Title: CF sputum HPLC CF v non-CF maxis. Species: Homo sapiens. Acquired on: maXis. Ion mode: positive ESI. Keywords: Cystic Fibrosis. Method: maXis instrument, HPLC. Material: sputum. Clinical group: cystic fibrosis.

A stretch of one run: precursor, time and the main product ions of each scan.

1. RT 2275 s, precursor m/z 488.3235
Product m/z	Height
120.9645	13
145.9976	18
176.9923	82
177.9953	5
195.0021	14
365.3033	12
367.3201	10
368.3243	4
427.2585	26
429.2730	7
445.2700	100
446.2731	19
447.2816	43
448.2907	12

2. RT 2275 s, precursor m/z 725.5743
Product m/z	Height
146.9823	20
268.9500	5
287.2285	5
337.2772	8
363.2852	7
399.2039	5
430.9126	5
531.2540	6
542.4883	67
543.5002	27
544.4987	5
666.4850	100
667.4836	33
668.4760	9

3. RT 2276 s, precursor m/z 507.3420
Product m/z	Height
104.1071	14
167.9797	93
181.0264	8
185.9914	7
226.2501	6
244.1228	5
259.1167	9
271.1389	6
284.3314	7
373.2406	6
381.1878	6
449.2405	100
450.2447	14
467.2472	8

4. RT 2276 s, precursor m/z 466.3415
Product m/z	Height
98.9849	6
142.0271	3
155.0105	6
294.3162	100
295.3189	21
296.3223	3
312.3253	25
313.3301	5
337.1638	2
392.2931	6
393.2944	2
448.3202	5
463.3019	35
464.3075	21

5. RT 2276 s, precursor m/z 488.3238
Product m/z	Height
120.9661	15
145.9980	15
176.9926	100
195.0023	14
365.3015	10
366.3092	6
367.3174	8
427.2567	12
428.2622	5
429.2756	5
445.2691	98
446.2737	36
447.2827	40
448.2849	5

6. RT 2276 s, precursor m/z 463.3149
Product m/z	Height
111.0409	2
142.0253	3
155.0110	4
156.0777	2
158.9697	3
186.0855	4
199.0972	2
243.1190	3
294.3158	100
295.3192	14
312.3263	32
337.1612	3
392.2940	6
448.3196	8

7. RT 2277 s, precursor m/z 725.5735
Product m/z	Height
146.9798	22
164.0110	6
226.9539	13
337.2778	7
363.2889	17
364.2577	7
531.2539	9
542.4894	66
543.4940	22
545.4984	6
666.4833	100
667.4837	32
668.4829	11
685.4303	8

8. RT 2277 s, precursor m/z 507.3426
Product m/z	Height
104.1075	14
154.9335	6
156.0805	6
167.9803	86
181.9754	7
184.0749	11
185.9862	11
226.0209	7
226.9521	11
381.1909	7
449.2408	100
450.2429	31
467.2508	8
476.0294	6

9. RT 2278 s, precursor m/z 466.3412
Product m/z	Height
98.9842	4
142.0265	2
155.0106	10
294.3157	100
295.3171	25
296.3206	2
297.3260	2
312.3254	19
313.3282	6
337.1624	2
392.2921	10
448.3122	4
463.3011	25
464.3055	17

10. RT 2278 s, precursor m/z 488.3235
Product m/z	Height
120.9664	17
145.9975	8
176.9923	70
177.9986	4
195.0016	14
365.3038	11
366.3097	3
367.3174	5
427.2587	9
429.2731	3
445.2687	100
446.2730	26
447.2824	28
448.2920	5

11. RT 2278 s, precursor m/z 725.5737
Product m/z	Height
146.9812	15
164.0085	6
337.2682	9
364.2977	8
401.2266	6
525.2299	6
531.2601	11
542.4886	43
543.4957	13
554.5251	6
666.4810	100
667.4867	49
668.4908	6
669.4840	6

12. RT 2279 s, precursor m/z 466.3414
Product m/z	Height
98.9836	2
111.1145	1
142.0262	2
155.0093	9
156.0752	1
294.3157	100
295.3187	23
296.3214	3
312.3258	23
313.3297	4
392.2951	4
448.3185	3
463.3026	16
464.3047	9

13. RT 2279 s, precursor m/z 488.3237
Product m/z	Height
120.9666	12
145.9977	12
158.9842	3
176.9927	69
177.9964	5
195.0025	10
365.3021	8
367.3170	9
427.2559	5
429.2715	6
445.2691	100
446.2746	22
447.2823	27
448.2865	8

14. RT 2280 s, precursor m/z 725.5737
Product m/z	Height
146.9825	18
226.9473	6
355.2456	7
363.2783	16
365.1367	7
392.2868	8
530.3470	7
531.2551	12
542.4908	71
543.4934	39
544.4912	11
666.4811	100
667.4911	42
668.4968	13

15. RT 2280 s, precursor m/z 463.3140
Product m/z	Height
98.9836	4
155.0098	5
156.0765	1
158.9626	2
187.0896	1
294.3159	100
295.3187	12
312.3270	26
313.3281	6
337.1645	2
392.2933	8
448.3167	5

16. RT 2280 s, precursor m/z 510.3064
Product m/z	Height
104.1076	18
105.1087	6
125.0009	5
167.9798	97
182.9837	6
184.0749	22
185.9921	13
449.2405	100
450.2428	30
451.2519	16
467.2579	6
507.3306	54
508.3317	35
508.5809	19

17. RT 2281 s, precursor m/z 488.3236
Product m/z	Height
120.9667	15
145.9978	13
176.9924	72
177.9977	4
195.0027	18
365.2989	12
366.3101	3
427.2603	9
428.2605	4
429.2695	3
445.2687	100
446.2739	18
447.2840	29
448.2859	8

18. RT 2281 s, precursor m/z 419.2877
Product m/z	Height
112.0490	31
142.0609	21
155.0725	16
158.9709	16
187.0705	16
188.0671	17
199.0947	14
262.1692	17
292.1333	14
293.1356	100
294.1357	21
327.2333	14
333.1765	25
348.1949	15

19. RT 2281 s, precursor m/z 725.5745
Product m/z	Height
146.9816	32
158.9638	11
279.2673	9
363.2900	15
364.2921	6
520.5063	8
542.4913	44
543.4910	35
544.5168	8
666.4822	100
667.4862	57
668.4902	17
686.4471	9
722.4594	8

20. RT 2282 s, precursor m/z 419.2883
Product m/z	Height
142.0607	35
146.9832	15
171.0655	15
199.0942	19
255.0079	19
292.1259	18
293.1343	100
294.1363	18
297.2851	15
354.2756	17
358.7614	16
375.2367	15
403.1501	18
417.2548	16

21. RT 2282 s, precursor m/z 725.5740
Product m/z	Height
146.9823	13
184.0782	8
226.9600	8
307.3091	7
338.2869	7
363.2917	15
364.2963	9
531.2556	9
542.4902	72
543.4953	24
646.2505	8
666.4821	100
667.4854	30
668.4980	8

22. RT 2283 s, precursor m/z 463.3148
Product m/z	Height
98.9857	3
142.0236	2
155.0114	4
156.0777	1
294.3157	100
295.3168	9
312.3262	19
313.3298	2
325.3084	1
337.1628	3
392.2926	6
393.2905	1
448.3238	3

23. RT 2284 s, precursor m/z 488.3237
Product m/z	Height
120.9663	15
145.9979	19
176.9926	100
177.9972	6
195.0028	15
365.3016	8
366.3141	5
367.3181	5
427.2591	11
429.2725	6
445.2691	100
446.2719	23
447.2841	43
448.2838	9

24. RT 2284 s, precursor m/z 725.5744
Product m/z	Height
146.9813	11
158.9649	8
337.2709	8
363.2889	7
390.2729	7
520.5005	14
542.4894	79
543.4928	41
601.3401	7
666.4842	100
667.4885	38
668.4929	28
685.4285	11
686.4387	9

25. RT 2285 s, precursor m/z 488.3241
Product m/z	Height
120.9662	13
145.9981	14
164.0094	3
176.9925	77
177.9956	5
195.0038	13
365.3016	7
427.2581	12
428.2621	4
429.2761	4
445.2696	100
446.2722	19
447.2834	37
448.2869	5

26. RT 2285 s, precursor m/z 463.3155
Product m/z	Height
98.0987	1
98.9816	1
142.0259	5
155.0106	10
226.9505	1
294.3158	100
295.3192	8
312.3259	29
313.3285	2
392.2938	5
448.3199	4

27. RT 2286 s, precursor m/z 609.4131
Product m/z	Height
104.1058	55
116.0755	68
133.0834	65
226.9527	82
255.2367	53
311.3092	70
319.2270	65
338.2834	60
340.1435	55
445.2643	100
542.5090	90
549.3302	62
550.3446	60
574.0006	53

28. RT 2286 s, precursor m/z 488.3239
Product m/z	Height
120.9663	19
145.9969	14
176.9928	79
177.9958	5
195.0033	13
294.3160	4
365.3023	9
367.3185	5
427.2566	16
429.2689	5
445.2687	100
446.2721	31
447.2842	34
448.2875	9

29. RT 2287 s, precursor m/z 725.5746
Product m/z	Height
146.9809	12
184.0711	7
337.2744	8
363.2862	11
510.2894	6
512.3014	6
542.4887	62
543.4958	18
544.4915	7
545.4380	6
666.4811	100
667.4871	33
668.4884	18
685.4177	6

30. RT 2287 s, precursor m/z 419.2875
Product m/z	Height
112.0520	37
142.0598	94
143.0619	44
148.9590	37
155.0646	39
171.0627	44
221.0708	37
293.1380	100
305.1486	39
321.1515	48
326.9061	50
334.1857	43
383.9286	43
414.2753	41

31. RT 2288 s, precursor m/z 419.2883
Product m/z	Height
112.0435	32
155.0052	25
184.0734	25
200.0944	26
203.0667	27
293.1391	100
294.1445	27
347.1849	22
359.0326	30
361.2738	34
362.1661	25
363.3058	26
384.9147	25
398.6599	32

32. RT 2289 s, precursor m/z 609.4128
Product m/z	Height
104.1053	47
200.9502	40
226.9515	68
283.2560	45
311.3196	31
337.2456	31
343.2267	31
362.9232	31
445.2631	45
447.2996	40
488.3106	40
510.2869	45
549.3365	43
606.4263	100

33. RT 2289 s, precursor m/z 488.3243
Product m/z	Height
120.9661	16
145.9974	12
176.9925	93
177.9958	5
195.0038	10
365.3014	11
367.3197	6
427.2594	9
428.2604	2
429.2733	2
445.2698	100
446.2715	23
447.2823	31
448.2857	8

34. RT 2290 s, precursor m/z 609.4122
Product m/z	Height
115.0873	47
158.9633	61
167.9825	53
226.9537	100
230.1061	47
313.2041	57
445.2650	94
510.2865	51
511.2992	67
542.4830	76
549.3324	61
606.4255	96
607.3932	55
607.4318	65

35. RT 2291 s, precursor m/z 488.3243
Product m/z	Height
120.9663	10
145.9979	10
158.9822	2
176.9924	87
177.9940	2
195.0027	9
365.3032	11
367.3177	4
427.2592	10
429.2696	3
445.2690	100
446.2722	19
447.2826	25
448.2877	6

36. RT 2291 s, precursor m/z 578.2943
Product m/z	Height
167.9797	45
184.0788	7
270.2803	6
449.2385	48
450.2464	19
451.2578	10
467.2520	9
510.2917	100
511.2943	33
512.3015	16
513.3159	10
514.3123	7
575.4058	17
576.4189	22

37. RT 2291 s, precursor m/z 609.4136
Product m/z	Height
135.0006	28
148.0479	26
164.0134	28
178.1169	31
195.0114	28
226.9554	35
319.2834	26
365.3015	27
445.2703	36
447.3470	30
510.2900	28
549.3223	27
606.4276	100
607.4182	29

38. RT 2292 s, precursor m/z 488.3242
Product m/z	Height
120.9664	15
145.9971	14
176.9926	81
177.9966	4
195.0041	13
365.3002	11
367.3204	4
427.2581	12
428.2624	3
429.2736	3
445.2689	100
446.2708	21
447.2831	20
448.2858	8

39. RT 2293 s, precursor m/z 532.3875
Product m/z	Height
82.0922	4
104.1073	84
105.1114	10
146.9793	16
158.9646	4
226.9496	5
362.9155	4
471.2843	52
472.2872	21
473.3008	100
473.4323	6
474.3054	34
475.3109	5
532.3858	15

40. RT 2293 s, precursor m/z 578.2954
Product m/z	Height
106.0381	5
167.9797	30
184.0782	7
298.3004	7
449.2415	52
450.2396	23
451.2531	13
467.2507	7
510.2930	100
511.3005	21
512.3039	13
513.3157	6
575.4125	17
576.4157	11

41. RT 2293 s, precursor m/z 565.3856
Product m/z	Height
90.9806	11
158.9640	25
190.1146	9
226.0049	8
226.9503	100
267.2673	8
294.9346	9
357.1438	8
376.3002	8
435.2856	8
436.5101	8
490.7198	10
562.4006	15
563.4136	16

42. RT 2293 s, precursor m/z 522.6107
Product m/z	Height
164.0065	48
167.9811	32
178.0905	32
184.0726	100
185.0743	34
252.8756	34
299.3521	31
339.2874	35
340.2882	55
384.2634	40
452.7753	45
471.2894	43
475.8904	32
481.3053	32

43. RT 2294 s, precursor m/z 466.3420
Product m/z	Height
98.9840	2
142.0273	2
155.0106	8
294.3159	100
295.3196	19
296.3223	3
312.3257	22
313.3299	5
392.2922	5
393.2945	1
448.3236	3
463.3073	2
464.3146	1

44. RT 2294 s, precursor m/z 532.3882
Product m/z	Height
104.1071	97
105.1087	5
146.9840	11
149.1313	4
176.9945	6
226.9521	7
471.2861	46
472.2884	16
473.3004	100
473.3743	5
474.3049	40
475.3062	4
530.3458	5
532.3849	16

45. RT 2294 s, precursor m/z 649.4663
Product m/z	Height
104.1103	8
121.1089	10
133.0879	10
167.9817	30
184.0770	18
242.9247	12
349.1934	10
449.2392	18
450.2393	31
451.2616	14
510.2930	100
511.2955	45
512.3020	32
514.3027	10

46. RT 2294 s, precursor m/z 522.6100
Product m/z	Height
105.0353	62
122.0977	59
158.9683	69
164.0110	100
183.9321	54
184.0758	97
200.1056	59
344.1849	56
450.2451	72
463.2207	59
471.2957	59
492.9024	59
520.2583	59
520.3913	64

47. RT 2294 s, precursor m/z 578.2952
Product m/z	Height
106.0232	4
117.0564	4
167.9792	35
215.1632	5
267.2961	5
449.2407	79
450.2469	16
452.2667	7
510.2952	100
511.2960	32
512.3033	23
513.3279	6
575.4095	25
576.4055	20

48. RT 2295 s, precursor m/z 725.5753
Product m/z	Height
146.9815	28
184.0745	9
226.9504	7
337.2775	6
338.2785	7
363.2860	15
473.3073	5
542.4915	58
543.4884	25
544.4955	5
666.4801	100
667.4851	48
668.4881	8
686.4420	6

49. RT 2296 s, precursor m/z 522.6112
Product m/z	Height
120.9645	88
129.1360	88
138.1347	85
155.0175	85
184.0669	100
186.1225	85
230.1150	85
271.3220	88
298.3419	100
339.2820	81
398.2746	77
405.4083	85
447.2756	81
479.2328	100

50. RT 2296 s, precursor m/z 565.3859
Product m/z	Height
158.9646	18
171.0796	7
226.9516	100
226.9922	6
246.0835	6
267.2628	14
292.1856	6
294.9550	7
311.2492	6
478.0047	7
496.3332	6
548.3620	7
562.3995	16
563.3282	6

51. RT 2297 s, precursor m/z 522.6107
Product m/z	Height
104.1087	54
164.0160	52
173.0145	52
184.0770	100
200.1083	46
254.2813	67
296.3361	42
299.2798	46
340.2862	42
381.1776	44
426.1998	42
427.2635	48
461.9505	48
520.5937	44

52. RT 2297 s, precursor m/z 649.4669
Product m/z	Height
104.1062	12
133.0855	10
137.0662	23
167.9787	34
184.0711	49
226.9541	41
242.9237	17
449.2437	27
510.2907	100
511.2951	30
512.3054	21
532.3698	16
647.4166	13
647.5258	14

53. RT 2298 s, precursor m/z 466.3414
Product m/z	Height
98.9828	1
142.0254	2
155.0105	8
156.0157	2
198.0512	2
294.3161	100
295.3188	22
296.3219	2
312.3253	27
313.3291	7
392.2926	7
448.3172	2
463.3023	3
464.3098	2

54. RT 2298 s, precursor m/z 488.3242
Product m/z	Height
120.9649	9
145.9982	12
176.9926	70
177.9965	7
195.0032	12
365.3031	16
366.3105	7
367.3167	4
427.2578	9
429.2675	3
445.2697	100
446.2737	21
447.2833	22
448.2907	5

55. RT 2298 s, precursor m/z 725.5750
Product m/z	Height
146.9826	13
164.0074	9
184.0711	8
279.2686	13
337.2759	9
363.2878	13
474.2960	8
510.3096	9
524.2703	9
542.4916	63
543.4955	25
666.4801	100
667.4842	31
668.4813	13

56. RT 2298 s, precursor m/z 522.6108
Product m/z	Height
151.0751	54
158.9608	48
180.0780	52
184.0734	85
185.9898	72
209.1172	100
244.1259	48
268.3048	57
270.3203	63
281.3056	54
298.3590	65
345.8727	50
381.2376	50
483.2704	52

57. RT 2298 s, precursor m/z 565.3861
Product m/z	Height
158.9639	73
177.1103	8
209.0827	9
226.9513	100
227.9504	13
268.3243	10
294.9366	8
297.2200	9
413.0865	9
463.2166	9
502.3178	9
562.4110	24
563.3578	10
563.4049	11

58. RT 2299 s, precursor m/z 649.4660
Product m/z	Height
137.0683	67
146.9841	26
158.9640	40
167.9830	24
226.0229	25
226.9523	40
449.2372	55
450.2458	34
473.2935	31
474.3090	34
510.2967	98
511.3010	75
512.3080	37
647.5369	100

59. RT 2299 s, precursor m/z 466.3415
Product m/z	Height
98.9834	3
142.0275	3
155.0119	7
158.9612	2
198.0532	2
294.3153	100
295.3198	20
296.3237	4
312.3259	16
313.3320	5
392.2931	5
393.2962	4
463.3013	7
466.3418	4

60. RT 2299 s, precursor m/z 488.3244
Product m/z	Height
120.9666	17
145.9977	13
164.0120	4
176.9928	86
177.9934	7
195.0022	17
365.2973	18
366.3117	5
367.3194	8
427.2548	10
445.2693	100
446.2731	33
447.2803	19
448.2892	5

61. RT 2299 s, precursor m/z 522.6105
Product m/z	Height
104.1104	44
131.0864	46
158.9634	39
178.0962	44
195.0050	41
204.0795	50
270.3195	100
298.3536	39
302.0035	41
356.3332	44
361.2744	44
435.2364	43
481.2419	69
520.5740	56

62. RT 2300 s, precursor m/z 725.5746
Product m/z	Height
146.9825	27
157.1089	7
226.9555	6
337.2766	8
362.9185	7
363.2876	16
364.2940	7
542.4908	84
543.4940	29
544.4939	19
666.4827	100
667.4846	50
668.4821	13
685.4308	10

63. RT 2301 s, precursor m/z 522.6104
Product m/z	Height
155.0661	43
171.0746	41
177.0883	100
179.0604	45
184.0745	49
258.2184	43
270.3159	76
298.3441	61
309.9847	41
381.1951	41
473.3031	63
481.2171	43
493.5916	47
520.3994	49

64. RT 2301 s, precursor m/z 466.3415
Product m/z	Height
98.9847	4
119.1045	3
155.0119	10
158.9659	4
193.0565	4
294.3162	100
295.3201	25
296.3232	3
312.3267	31
313.3295	8
392.2900	13
393.2954	4
463.3094	6
464.3056	10

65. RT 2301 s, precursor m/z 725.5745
Product m/z	Height
146.9820	22
184.0697	10
226.9508	18
337.2707	13
338.2798	7
339.2982	7
362.9315	9
363.2901	16
542.4911	59
543.4965	23
666.4857	100
667.4905	74
668.4835	19
685.4340	9

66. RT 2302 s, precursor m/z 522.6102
Product m/z	Height
104.1123	46
142.0551	48
156.0988	44
184.0692	65
186.0881	42
230.1243	42
270.3143	73
298.3467	100
299.3537	65
464.8398	44
465.3329	46
473.3354	50
518.7043	50
520.5822	44

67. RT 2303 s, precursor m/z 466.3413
Product m/z	Height
90.9720	4
142.0290	6
155.0098	16
158.9644	4
226.9544	4
294.1826	4
294.3160	100
295.3180	25
296.3186	5
312.3258	29
313.3285	7
392.2961	5
463.3005	14
464.3058	10

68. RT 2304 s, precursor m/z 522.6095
Product m/z	Height
137.0598	45
155.0672	51
167.9761	55
177.0896	51
184.0759	47
270.3147	60
298.3443	100
300.3473	47
361.2721	51
456.2854	47
519.3793	53
520.3751	74
520.4628	47
520.5710	49

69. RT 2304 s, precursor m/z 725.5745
Product m/z	Height
146.9817	10
184.0737	8
226.9508	8
337.2731	9
362.9149	7
363.2921	11
364.2773	5
542.4925	69
543.4898	18
544.4957	8
666.4833	100
667.4869	35
668.4904	10
685.4336	5

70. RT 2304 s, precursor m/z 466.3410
Product m/z	Height
98.9857	5
142.0272	6
155.0128	15
158.9626	5
199.0917	5
294.3159	100
295.3189	19
312.3257	46
313.3318	10
337.1581	9
392.2887	13
406.1177	5
463.3059	21
464.3022	21

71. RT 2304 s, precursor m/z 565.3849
Product m/z	Height
158.9641	38
171.0590	5
226.0768	5
226.2054	5
226.9523	100
227.9568	6
270.2787	5
325.2978	5
385.2426	5
517.4600	6
562.4008	21
563.3335	5
563.3952	6
563.4957	7

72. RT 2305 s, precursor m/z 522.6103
Product m/z	Height
104.1133	63
214.1147	45
270.3161	96
296.3362	49
298.3489	47
316.1863	84
355.4402	45
370.8860	51
378.2118	45
383.2600	71
409.1681	49
455.2749	45
463.2207	45
520.5746	100

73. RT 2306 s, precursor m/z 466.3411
Product m/z	Height
98.9841	5
129.9876	5
155.0101	11
158.9667	7
209.0281	5
229.0337	6
294.3155	100
295.3187	30
312.3245	19
313.3277	9
392.2952	13
448.3115	8
463.3030	12
464.3022	9

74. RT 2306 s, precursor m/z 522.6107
Product m/z	Height
120.9681	63
164.0058	62
184.1058	38
219.0621	51
226.9503	37
258.1254	46
270.3136	100
299.3555	62
311.2843	37
396.3922	37
447.8518	40
463.2270	41
520.5256	43
521.0836	59

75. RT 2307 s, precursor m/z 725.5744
Product m/z	Height
146.9807	22
184.0784	6
226.9492	19
337.2699	9
339.2942	9
362.9305	7
363.2935	7
430.9059	6
520.5033	6
542.4916	54
543.4881	31
666.4821	100
667.4860	44
668.4983	7

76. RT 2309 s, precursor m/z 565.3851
Product m/z	Height
90.9770	6
104.1103	4
158.9639	24
160.9699	4
216.0683	4
226.9511	100
227.9563	12
228.9604	4
290.9264	4
331.1723	4
366.9986	3
497.2509	4
562.4044	12
563.4038	9

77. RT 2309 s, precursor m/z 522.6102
Product m/z	Height
104.1074	40
129.9892	37
155.0646	35
184.0783	55
203.1432	37
270.3131	100
271.3157	53
298.3462	73
299.3626	48
361.2762	50
383.1849	37
475.2750	39
481.2326	48
519.3716	44

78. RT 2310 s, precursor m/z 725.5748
Product m/z	Height
104.1083	5
146.9801	14
158.9624	5
184.0757	12
226.9494	9
362.9242	8
542.4880	74
543.4932	29
544.4944	9
666.4815	100
667.4829	38
668.4835	16
686.4539	6
723.5523	6

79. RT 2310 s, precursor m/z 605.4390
Product m/z	Height
163.0601	37
164.1129	40
165.0904	100
167.9864	42
181.0023	40
226.9488	92
255.9772	45
262.2238	40
264.9319	43
336.9390	47
469.0369	43
473.3251	47
536.3201	65
603.3552	38

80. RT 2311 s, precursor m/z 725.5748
Product m/z	Height
146.9822	21
149.0924	7
184.0714	10
226.9524	31
337.2752	10
362.9199	8
363.2874	15
542.4933	50
543.4933	35
544.5046	8
666.4836	100
667.4831	48
668.4901	18
669.5063	7

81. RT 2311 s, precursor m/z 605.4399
Product m/z	Height
132.9892	45
181.8966	41
229.0126	41
261.2234	71
265.9602	100
268.9595	41
282.2832	45
296.3464	38
303.2239	41
309.2112	41
333.2412	43
474.3216	47
536.3115	60
587.3999	47

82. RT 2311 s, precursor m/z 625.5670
Product m/z	Height
115.0862	100
116.0705	10
159.0789	12
237.2193	17
239.2352	12
308.2913	10
333.2892	13
351.2997	67
352.2889	18
353.2904	11
369.3123	65
370.3126	15
371.3223	12
387.3189	27

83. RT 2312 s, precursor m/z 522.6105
Product m/z	Height
120.9623	62
135.0815	59
164.0109	100
226.9473	59
227.1271	81
231.1144	68
268.2590	62
269.2988	59
270.3164	86
361.2963	59
381.1920	78
420.2938	59
480.2112	59
519.3818	70

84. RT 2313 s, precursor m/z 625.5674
Product m/z	Height
115.0866	100
116.0711	15
116.0887	12
133.0982	12
159.0777	13
237.2219	38
333.2914	17
351.2999	72
352.2909	38
369.3119	78
370.3141	24
371.3253	20
387.3213	21
473.2976	16

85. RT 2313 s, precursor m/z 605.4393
Product m/z	Height
132.9847	46
133.0854	38
177.1092	62
183.2021	37
226.9488	55
270.2784	43
271.2795	34
305.2526	37
354.0621	34
380.1241	100
440.9033	37
477.2836	35
510.2982	40
536.3084	60

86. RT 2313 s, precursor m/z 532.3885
Product m/z	Height
104.1078	29
105.1120	7
146.9845	10
158.9652	18
226.9500	13
297.1684	8
389.2981	11
394.3406	6
471.2776	8
473.2995	100
474.3023	14
475.3033	9
530.4564	7
532.3897	16

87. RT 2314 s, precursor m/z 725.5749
Product m/z	Height
104.1073	5
111.1174	5
146.9832	21
184.0753	9
226.9514	6
337.2700	8
542.4904	69
543.4929	20
543.5681	6
544.4996	8
666.4799	100
667.4861	33
668.4838	13
669.4872	5

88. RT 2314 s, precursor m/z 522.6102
Product m/z	Height
120.9645	45
121.1045	49
125.0969	47
135.0029	45
167.9772	98
184.0714	53
231.1101	55
251.9628	47
270.3151	53
339.2925	100
382.2123	49
434.3322	51
519.3841	47
519.8411	49

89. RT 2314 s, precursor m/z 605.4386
Product m/z	Height
106.9531	49
158.9783	56
173.0224	56
197.9739	100
200.9570	86
226.9491	81
265.9630	74
310.3030	51
362.9193	53
405.2976	51
536.3052	95
537.3162	53
538.3152	81
603.3597	67

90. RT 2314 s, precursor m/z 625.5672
Product m/z	Height
115.0863	100
116.0717	9
116.0887	10
133.0968	8
141.0650	9
159.0736	9
237.2224	10
333.2859	9
351.2996	59
352.2908	25
369.3112	44
370.3140	21
371.3251	12
387.3218	7

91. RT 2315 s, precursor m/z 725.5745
Product m/z	Height
146.9825	17
184.0724	11
226.9519	10
310.8323	6
337.2724	8
362.9287	7
363.2921	7
364.2970	9
392.3004	6
542.4922	53
543.4913	33
666.4850	100
667.4857	48
668.4901	10
